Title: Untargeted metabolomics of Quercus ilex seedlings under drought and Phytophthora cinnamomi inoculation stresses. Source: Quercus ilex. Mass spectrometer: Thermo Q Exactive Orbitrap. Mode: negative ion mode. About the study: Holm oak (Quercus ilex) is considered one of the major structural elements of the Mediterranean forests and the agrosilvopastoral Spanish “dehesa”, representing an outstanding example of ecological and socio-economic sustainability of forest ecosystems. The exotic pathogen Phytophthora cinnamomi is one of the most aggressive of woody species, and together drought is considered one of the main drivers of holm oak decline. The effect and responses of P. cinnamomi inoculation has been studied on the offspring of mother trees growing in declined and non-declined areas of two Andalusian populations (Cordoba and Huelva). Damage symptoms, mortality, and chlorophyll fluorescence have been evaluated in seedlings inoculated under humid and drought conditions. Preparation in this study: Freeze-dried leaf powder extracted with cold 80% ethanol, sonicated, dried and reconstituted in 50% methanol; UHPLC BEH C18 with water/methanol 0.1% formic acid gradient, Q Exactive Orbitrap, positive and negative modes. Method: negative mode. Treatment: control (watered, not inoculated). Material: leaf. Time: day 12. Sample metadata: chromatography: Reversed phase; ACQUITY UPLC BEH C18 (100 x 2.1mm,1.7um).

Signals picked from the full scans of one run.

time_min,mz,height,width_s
13.10,174.9559,4.8e7,16
13.13,112.9855,4.2e8,4
13.13,96.9695,5.0e7,5
13.19,112.9855,5.6e8,3
13.21,96.9695,7.5e7,2
13.22,112.9855,1.0e9,2
13.26,112.9891,1.3e7,6
13.26,212.9106,9.4e6,4
13.27,170.8331,4.0e7,2
13.27,134.8945,2.8e7,3
13.27,168.8360,2.5e7,2
13.27,136.8914,9.6e6,3
13.27,153.8684,1.1e7,2
13.28,110.9757,2.0e8,3
13.28,197.8077,7.2e7,2
13.28,195.8107,5.6e7,2
13.29,226.9784,2.7e8,3
13.29,112.9854,2.9e9,5
13.29,96.9695,1.3e8,6
13.29,210.9623,2.9e7,3
13.32,78.9589,1.5e7,4
13.33,219.0508,1.4e7,29
13.35,216.9282,1.9e7,31
13.35,96.9695,1.8e8,5
13.35,78.9589,1.9e7,5
13.38,96.9695,1.7e8,3
13.41,176.9358,1.8e7,54
13.45,96.9695,1.7e8,2
13.45,78.9589,1.6e7,3
13.45,194.9464,4.2e7,58
13.49,96.9695,1.7e8,3
13.54,96.9695,1.6e8,2
13.55,112.9855,3.1e8,8
13.56,78.9590,1.4e7,2
13.56,96.9695,1.5e8,4
13.60,112.9855,3.1e8,7
13.62,96.9695,1.4e8,3
13.68,96.9601,1.6e7,4
13.73,96.9695,1.4e8,5
13.73,96.9601,1.7e7,4
13.73,78.9590,1.2e7,1
13.76,78.9589,1.2e7,2
13.79,112.9855,3.1e8,7
13.83,112.9855,3.1e8,3
13.83,96.9601,1.7e7,2
13.83,78.9589,1.2e7,4
13.85,96.9601,1.5e7,4
13.87,112.9855,2.9e8,2
13.87,78.9590,1.1e7,3
13.96,112.9855,3.3e8,16
13.96,96.9601,1.5e7,13
14.00,78.9589,1.1e7,3
14.03,96.9695,1.2e8,3
14.03,78.9590,1.1e7,4
14.06,96.9695,1.2e8,3
14.13,96.9695,1.1e8,3
14.17,96.9601,1.1e7,5
14.20,112.9855,3.0e8,4
14.24,78.9590,9.2e6,2
14.28,96.9695,1.1e8,5
14.29,112.9855,3.1e8,5
14.31,78.9590,9.5e6,2
14.32,112.9855,3.0e8,2
14.37,96.9695,1.1e8,4
14.39,112.9855,3.1e8,5
14.42,96.9695,1.0e8,3
14.44,96.9695,9.7e7,5
14.49,112.9855,3.0e8,4
14.53,96.9695,9.6e7,3
14.56,112.9855,3.0e8,5
14.56,96.9695,9.9e7,4
14.60,112.9855,3.1e8,1
14.60,96.9695,9.2e7,3
14.66,96.9695,8.9e7,3
14.70,96.9695,8.7e7,4
14.83,112.9855,2.8e8,2
14.83,96.9695,8.6e7,8
14.91,96.9695,8.5e7,5
